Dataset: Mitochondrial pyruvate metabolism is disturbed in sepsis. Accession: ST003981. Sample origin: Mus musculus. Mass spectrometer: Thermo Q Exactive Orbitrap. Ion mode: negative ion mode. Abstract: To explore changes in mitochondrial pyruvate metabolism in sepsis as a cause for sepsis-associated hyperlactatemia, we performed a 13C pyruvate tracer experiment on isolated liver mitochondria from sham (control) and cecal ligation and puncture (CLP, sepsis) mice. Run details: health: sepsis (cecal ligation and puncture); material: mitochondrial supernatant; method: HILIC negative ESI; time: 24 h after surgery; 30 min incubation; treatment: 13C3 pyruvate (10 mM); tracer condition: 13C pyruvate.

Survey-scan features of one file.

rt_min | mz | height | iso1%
31.87 | 355.294 | 4.7e6 | 21
31.87 | 315.252 | 5.8e5 | -
31.87 | 736.491 | 3.2e5 | 44
31.87 | 431.340 | 3.0e5 | -
31.88 | 587.508 | 1.4e6 | -
31.88 | 413.373 | 4.4e5 | -
31.88 | 602.527 | 3.2e5 | -
31.89 | 458.367 | 9.7e5 | -
31.89 | 512.476 | 6.6e5 | -
31.89 | 1012.788 | 5.4e5 | -
31.89 | 337.234 | 3.3e5 | -
31.91 | 311.294 | 3.2e5 | -
31.92 | 588.511 | 6.4e5 | -
31.93 | 601.523 | 7.6e5 | -
31.93 | 214.079 | 3.3e5 | -
31.94 | 440.348 | 4.4e5 | -
31.94 | 554.418 | 3.2e5 | -
31.95 | 341.279 | 3.4e5 | -
31.98 | 738.507 | 1.9e6 | -
31.98 | 455.421 | 1.4e6 | -
32.00 | 486.391 | 1.1e6 | 32
32.01 | 426.369 | 4.7e5 | -
32.01 | 456.424 | 4.4e5 | -
32.02 | 509.432 | 4.2e5 | -
32.02 | 434.327 | 3.6e5 | -
32.03 | 130.944 | 9.1e6 | -
32.03 | 147.030 | 3.8e5 | -
32.03 | 398.290 | 3.3e5 | -
32.04 | 552.474 | 3.1e5 | -
32.05 | 425.337 | 1.2e6 | 27
32.05 | 328.284 | 4.9e5 | -
32.06 | 439.317 | 1.9e6 | 26
32.06 | 568.506 | 8.6e5 | 30
32.07 | 326.268 | 1.4e6 | 24
32.07 | 396.311 | 3.8e5 | -
32.08 | 381.347 | 1.5e6 | -
32.08 | 481.400 | 1.5e6 | 30
32.09 | 441.369 | 1.5e6 | 29
32.09 | 473.359 | 9.7e5 | 26
32.11 | 528.438 | 4.6e5 | -
32.11 | 382.350 | 4.1e5 | -
32.12 | 558.402 | 3.9e5 | 39
32.13 | 452.337 | 3.4e5 | -
32.15 | 463.327 | 1.3e6 | -
32.15 | 427.353 | 6.7e5 | -
32.15 | 492.380 | 3.8e5 | -
32.18 | 397.342 | 7.7e5 | -
32.19 | 468.416 | 5.9e5 | -
32.19 | 532.385 | 4.8e5 | -
32.20 | 337.321 | 5.9e6 | 21
32.21 | 281.247 | 7.8e6 | 19
32.21 | 147.030 | 3.3e5 | -
32.23 | 838.557 | 8.5e5 | -
32.24 | 523.375 | 2.2e6 | 34
32.24 | 539.370 | 1.1e6 | 28
32.24 | 509.359 | 3.1e5 | -
32.24 | 499.330 | 3.1e5 | -
32.26 | 331.266 | 1.4e6 | -
32.26 | 456.416 | 3.8e5 | -
32.27 | 321.253 | 4.2e5 | -
32.28 | 531.474 | 5.8e5 | -
32.28 | 147.030 | 3.5e5 | -
32.29 | 212.070 | 6.0e5 | -
32.30 | 314.269 | 3.3e5 | -
32.32 | 447.442 | 4.0e5 | -
32.33 | 130.944 | 7.0e6 | -
32.34 | 75.009 | 1.4e6 | -
32.34 | 212.070 | 6.0e5 | -
32.34 | 265.227 | 3.9e5 | -
32.35 | 453.369 | 1.2e6 | 27
32.36 | 393.347 | 3.1e6 | 25
32.37 | 583.352 | 4.6e5 | 40
32.38 | 212.070 | 5.5e5 | -
32.38 | 147.030 | 3.4e5 | -
32.39 | 568.506 | 1.2e6 | 41
32.40 | 422.337 | 3.2e5 | -
32.40 | 486.427 | 3.0e5 | -
32.41 | 417.332 | 9.4e5 | 24
32.46 | 492.416 | 3.7e5 | -
32.47 | 598.480 | 3.0e5 | -
32.52 | 469.437 | 1.2e6 | 29
32.53 | 269.248 | 1.3e6 | 18
32.55 | 443.384 | 1.1e6 | -
32.56 | 325.321 | 8.3e5 | 23
32.56 | 473.395 | 5.8e5 | 27
32.56 | 522.427 | 3.3e5 | -
32.57 | 75.009 | 1.2e6 | -
32.57 | 299.269 | 1.1e6 | -
32.57 | 147.030 | 3.3e5 | -
32.58 | 444.388 | 3.3e5 | -
32.60 | 514.459 | 6.5e5 | -
32.60 | 441.332 | 3.7e5 | -
32.61 | 536.443 | 6.4e5 | -
32.62 | 455.421 | 2.4e6 | 28
32.62 | 329.198 | 1.0e6 | -
32.62 | 454.353 | 4.4e5 | -
32.63 | 469.400 | 1.5e6 | 35
32.63 | 534.464 | 1.1e6 | 35
32.67 | 516.406 | 3.1e5 | -
32.68 | 353.315 | 5.1e6 | 22
32.68 | 865.576 | 3.2e6 | -
32.68 | 339.300 | 1.1e6 | -
32.68 | 323.305 | 9.1e5 | -
32.68 | 383.326 | 5.6e5 | -
32.69 | 147.030 | 3.5e5 | -
32.70 | 891.591 | 7.0e5 | -
32.71 | 888.572 | 4.6e5 | -
32.71 | 868.594 | 3.0e5 | -
32.72 | 487.375 | 1.4e6 | 28
32.72 | 212.070 | 6.2e5 | -
32.72 | 212.070 | 5.6e5 | -
32.73 | 98.061 | 6.0e5 | -
32.74 | 553.385 | 2.7e6 | -
32.74 | 482.432 | 3.2e5 | -
32.75 | 401.337 | 1.2e6 | -
32.75 | 432.384 | 8.5e5 | 33
32.76 | 539.397 | 3.0e5 | -
32.78 | 341.315 | 8.6e5 | 26
32.79 | 394.331 | 6.8e5 | 32
32.79 | 415.353 | 4.6e5 | -
32.80 | 212.070 | 6.1e5 | -
32.80 | 402.340 | 3.5e5 | -
32.81 | 214.070 | 3.6e6 | -
32.83 | 464.331 | 3.4e5 | -
32.85 | 819.582 | 6.1e5 | -
32.87 | 75.009 | 1.4e6 | -
32.87 | 554.390 | 9.1e5 | -
32.87 | 147.030 | 3.2e5 | -
32.88 | 513.346 | 6.7e5 | 33
32.89 | 455.384 | 8.3e6 | 29
32.89 | 537.391 | 5.1e6 | 32
32.89 | 335.269 | 1.4e6 | 23
32.89 | 212.070 | 5.5e5 | -
32.89 | 839.561 | 4.9e5 | -
32.90 | 395.363 | 6.7e6 | 27
32.91 | 130.944 | 6.8e6 | -
32.91 | 431.340 | 4.9e5 | 32
32.93 | 501.427 | 3.0e5 | -
32.94 | 147.030 | 3.2e5 | -
32.95 | 438.358 | 3.2e6 | 27
32.96 | 818.580 | 2.7e6 | -
32.96 | 483.416 | 3.4e5 | -
32.97 | 469.364 | 8.6e5 | 27
32.97 | 457.364 | 8.3e5 | -
32.97 | 90.734 | 7.5e5 | -
32.97 | 480.453 | 3.1e5 | -
32.98 | 465.406 | 5.0e5 | -
32.98 | 803.562 | 4.1e5 | -
32.99 | 378.336 | 9.2e5 | -
32.99 | 715.510 | 4.7e5 | -
32.99 | 495.416 | 3.0e5 | -
33.01 | 569.509 | 3.4e5 | -
33.03 | 279.243 | 1.5e6 | 22
33.03 | 147.030 | 3.3e5 | -
33.04 | 568.506 | 8.0e5 | -
33.04 | 212.070 | 5.7e5 | -
33.07 | 527.406 | 4.2e5 | 36
33.08 | 345.281 | 2.3e6 | -
33.10 | 424.389 | 1.1e6 | 32
33.10 | 147.030 | 3.2e5 | -
33.11 | 484.411 | 4.2e5 | -
33.12 | 469.437 | 2.1e6 | 32
33.12 | 346.284 | 4.8e5 | -
33.13 | 523.411 | 3.9e5 | -
33.16 | 445.353 | 1.3e6 | -
33.17 | 212.070 | 6.4e5 | -
33.18 | 212.069 | 6.6e5 | -
33.18 | 712.491 | 3.0e5 | -
33.19 | 505.374 | 5.5e6 | -
33.20 | 844.595 | 6.3e5 | 19
33.20 | 527.462 | 4.1e5 | -
33.20 | 147.030 | 3.3e5 | -
33.21 | 411.358 | 4.3e5 | -
33.22 | 492.405 | 8.7e5 | 36
33.23 | 134.895 | 3.4e5 | -
33.25 | 471.380 | 4.9e5 | -
33.27 | 210.059 | 4.6e5 | -
33.29 | 791.540 | 4.6e5 | -
33.30 | 466.437 | 5.6e5 | -
33.31 | 890.588 | 1.3e6 | -
33.31 | 516.406 | 3.3e5 | -
33.32 | 213.078 | 8.5e6 | -
33.33 | 491.359 | 4.0e5 | -
33.34 | 843.593 | 2.2e6 | -
33.34 | 866.589 | 1.7e6 | -
33.34 | 714.507 | 1.0e6 | -
33.34 | 507.371 | 3.3e5 | -
33.35 | 788.522 | 1.4e6 | -
33.35 | 740.523 | 8.8e5 | -
33.35 | 790.536 | 8.2e5 | -
33.35 | 213.074 | 6.1e5 | -
33.35 | 697.438 | 5.8e5 | -
33.35 | 463.389 | 4.3e5 | -
33.36 | 285.270 | 1.1e6 | -
33.36 | 790.558 | 3.6e5 | -
33.36 | 615.539 | 3.2e5 | -
33.37 | 212.080 | 5.4e5 | -
33.38 | 283.271 | 3.5e5 | -
33.39 | 156.012 | 2.8e6 | -
33.39 | 147.030 | 3.6e5 | -
33.40 | 430.372 | 5.7e5 | -
33.41 | 486.391 | 5.4e5 | 28
33.42 | 762.506 | 3.4e6 | -
33.44 | 446.357 | 3.2e5 | -
33.45 | 789.525 | 7.2e5 | -
33.45 | 309.290 | 4.9e5 | -
33.46 | 526.459 | 1.2e6 | -
33.46 | 283.257 | 4.3e5 | -
33.46 | 283.256 | 4.3e5 | -
33.49 | 75.009 | 1.2e6 | -
33.50 | 429.369 | 2.2e6 | -
33.50 | 214.081 | 4.4e5 | -
33.50 | 312.289 | 3.1e5 | -
33.51 | 369.347 | 6.0e5 | 28
33.52 | 468.453 | 8.7e5 | -
33.52 | 141.001 | 3.0e5 | -
33.52 | 212.081 | 4.1e5 | -
33.53 | 147.030 | 3.4e5 | -
33.54 | 112.002 | 5.7e5 | -
33.54 | 826.558 | 4.6e5 | -
33.54 | 408.394 | 4.4e5 | -
33.55 | 529.478 | 9.7e5 | -
33.55 | 761.580 | 4.0e5 | -
33.56 | 840.573 | 1.0e7 | 49
33.56 | 817.577 | 9.7e6 | -
33.56 | 763.510 | 1.7e6 | -
33.57 | 506.378 | 1.5e6 | -
33.57 | 75.009 | 1.3e6 | -
33.57 | 741.526 | 3.9e5 | -
33.59 | 814.558 | 2.0e6 | 51
33.59 | 570.522 | 7.1e5 | -
33.62 | 568.506 | 7.3e5 | -
33.62 | 509.432 | 7.2e5 | 33
33.63 | 718.314 | 6.9e5 | -
33.63 | 90.733 | 4.4e5 | -
33.64 | 842.590 | 4.3e6 | -
33.64 | 764.523 | 1.6e6 | 55
33.64 | 212.080 | 5.0e5 | -
33.66 | 215.073 | 4.3e5 | -
33.72 | 75.009 | 1.2e6 | -
33.73 | 766.538 | 1.1e6 | 49
33.73 | 147.030 | 3.4e5 | -
33.74 | 564.475 | 7.4e5 | -
33.77 | 867.593 | 9.5e5 | -
33.77 | 802.558 | 8.2e5 | -
33.81 | 392.363 | 4.7e5 | -
33.82 | 452.385 | 7.8e5 | 32
33.82 | 93.400 | 3.0e5 | -
33.83 | 492.405 | 7.4e5 | 37
33.83 | 565.478 | 3.4e5 | -
33.84 | 864.573 | 5.9e6 | -
33.84 | 578.490 | 1.3e6 | -
33.86 | 828.574 | 3.4e5 | -
33.87 | 147.030 | 3.8e5 | -
33.88 | 594.485 | 3.8e5 | 38
33.90 | 579.494 | 4.9e5 | -
33.92 | 471.380 | 4.5e5 | -
33.94 | 147.030 | 4.2e5 | -
33.96 | 850.557 | 3.3e5 | -
33.96 | 742.538 | 3.0e5 | -
33.99 | 528.474 | 3.0e6 | -
34.01 | 99.009 | 7.4e5 | -
34.01 | 212.070 | 6.3e5 | -
34.02 | 147.030 | 4.1e5 | -
34.03 | 542.453 | 6.0e5 | 37
34.08 | 556.470 | 4.6e5 | 37
34.08 | 408.347 | 3.7e5 | -
34.20 | 141.017 | 1.0e7 | -
34.26 | 147.030 | 4.7e5 | -
34.27 | 212.081 | 4.4e5 | -
34.28 | 240.124 | 3.0e5 | -
34.32 | 103.040 | 3.3e6 | -
34.32 | 123.012 | 7.3e5 | -
34.33 | 87.009 | 2.8e6 | -
34.33 | 183.033 | 3.2e5 | -
34.33 | 145.014 | 3.1e5 | -
34.35 | 202.108 | 6.8e5 | -
34.37 | 174.113 | 5.3e5 | -
34.39 | 130.944 | 9.1e6 | 1
34.39 | 108.996 | 1.8e6 | -
34.39 | 169.017 | 1.5e6 | -
34.39 | 117.056 | 1.0e6 | -
34.39 | 318.227 | 5.3e5 | -
34.39 | 141.056 | 4.7e5 | -
34.40 | 212.070 | 5.8e5 | -
34.44 | 156.012 | 3.1e6 | -
34.44 | 212.070 | 6.1e5 | -
34.44 | 308.146 | 5.2e5 | -
34.45 | 186.077 | 3.4e5 | -
34.47 | 130.944 | 9.8e6 | -
34.47 | 99.006 | 1.3e6 | -
34.47 | 96.960 | 8.8e5 | -
34.47 | 302.232 | 6.0e5 | -
34.47 | 188.093 | 3.9e5 | -
34.48 | 223.019 | 6.7e6 | -
34.48 | 116.928 | 4.6e6 | -
34.48 | 99.009 | 9.1e5 | -
34.48 | 169.012 | 7.9e5 | -
34.48 | 94.981 | 6.6e5 | -
34.48 | 147.030 | 4.9e5 | -
34.48 | 171.066 | 4.8e5 | -
34.48 | 186.973 | 4.3e5 | -
34.48 | 130.087 | 4.0e5 | -
34.48 | 172.958 | 3.8e5 | -
34.49 | 176.983 | 3.5e5 | -
34.50 | 113.022 | 4.0e6 | 3
34.50 | 240.121 | 4.2e5 | -
34.50 | 208.950 | 3.5e5 | -
34.52 | 113.024 | 2.0e6 | -
34.52 | 210.999 | 5.4e5 | -
34.52 | 204.970 | 5.2e5 | -
34.54 | 183.027 | 5.7e5 | -
34.54 | 221.001 | 4.3e5 | -
34.54 | 218.986 | 3.8e5 | -
34.55 | 185.043 | 1.1e6 | -
34.55 | 112.986 | 1.1e6 | -
34.55 | 157.012 | 6.1e5 | -
34.55 | 166.994 | 5.7e5 | -
34.55 | 275.009 | 3.9e5 | -
34.55 | 267.045 | 3.4e5 | -
34.56 | 127.001 | 1.1e7 | -
34.56 | 181.009 | 2.7e6 | 6
34.56 | 248.996 | 1.2e6 | -
34.56 | 246.980 | 1.0e6 | -
34.56 | 235.017 | 8.8e5 | -
34.56 | 155.033 | 4.8e5 | -
34.56 | 171.027 | 4.4e5 | -
34.56 | 249.032 | 3.3e5 | -
34.56 | 480.984 | 3.0e5 | -
34.57 | 169.048 | 3.9e6 | 6
34.57 | 303.003 | 1.5e6 | -
34.57 | 251.050 | 1.3e6 | 11
34.57 | 317.019 | 7.6e5 | -
34.57 | 116.972 | 7.4e5 | -
34.57 | 288.988 | 5.0e5 | -
34.59 | 443.012 | 4.4e5 | -
34.59 | 328.983 | 3.3e5 | -
34.60 | 263.011 | 5.6e6 | 7
34.60 | 330.998 | 1.6e6 | -
34.60 | 277.027 | 1.5e6 | -
34.60 | 385.006 | 6.9e5 | -
34.60 | 373.045 | 3.5e5 | -
34.60 | 501.018 | 3.4e5 | -
34.62 | 359.029 | 5.6e5 | -
34.62 | 147.030 | 3.7e5 | -
34.62 | 583.022 | 3.5e5 | -
34.63 | 345.013 | 5.2e6 | 8
34.63 | 291.006 | 4.6e6 | -
34.63 | 209.004 | 2.8e6 | -
34.63 | 427.018 | 2.3e6 | -
34.63 | 333.052 | 9.8e5 | -
34.63 | 413.002 | 7.8e5 | -
34.63 | 143.991 | 4.8e5 | -
34.63 | 403.020 | 4.0e5 | -
34.64 | 485.023 | 1.0e6 | 17
34.64 | 127.996 | 5.4e5 | -
34.64 | 649.030 | 4.8e5 | -
34.64 | 225.024 | 3.3e5 | -
34.64 | 495.005 | 3.2e5 | -
34.65 | 373.009 | 3.2e6 | -
34.65 | 731.032 | 3.8e5 | -
34.66 | 551.032 | 2.4e6 | 16
34.66 | 455.012 | 1.5e6 | 13
34.66 | 143.021 | 1.3e6 | -
34.66 | 633.035 | 1.1e6 | 20
34.66 | 567.027 | 8.5e5 | 16
34.66 | 415.056 | 7.8e5 | -
34.66 | 715.037 | 6.2e5 | -
34.66 | 497.060 | 4.4e5 | -
34.66 | 358.993 | 4.0e5 | -
34.66 | 128.005 | 3.7e5 | -
34.66 | 619.020 | 3.7e5 | -
34.67 | 469.028 | 6.2e6 | 15
34.67 | 509.022 | 8.0e5 | 18
34.67 | 537.016 | 8.0e5 | -
34.69 | 142.020 | 7.2e6 | -
34.69 | 113.993 | 3.3e5 | -
34.70 | 212.080 | 3.1e5 | -
34.72 | 374.012 | 3.4e5 | -
34.73 | 276.990 | 4.6e5 | -
34.73 | 292.009 | 4.2e5 | -
34.82 | 127.001 | 8.8e6 | -
34.84 | 320.995 | 7.0e5 | -
34.85 | 147.030 | 3.6e5 | -
34.87 | 402.999 | 4.0e5 | -
34.89 | 161.045 | 3.8e6 | -
34.89 | 141.020 | 7.4e5 | -
34.91 | 463.089 | 3.0e5 | -
34.92 | 130.944 | 8.0e6 | -
34.93 | 299.005 | 1.8e6 | -
34.93 | 212.070 | 3.1e5 | -
34.96 | 130.944 | 8.0e6 | -
34.96 | 234.975 | 5.9e6 | -
34.96 | 283.027 | 5.1e6 | 11
34.96 | 203.023 | 2.7e6 | -
34.96 | 236.971 | 2.4e6 | -
34.96 | 365.030 | 1.8e6 | 12
34.96 | 173.104 | 3.9e5 | -
34.97 | 156.991 | 2.0e6 | 5
34.97 | 447.034 | 8.0e5 | 20
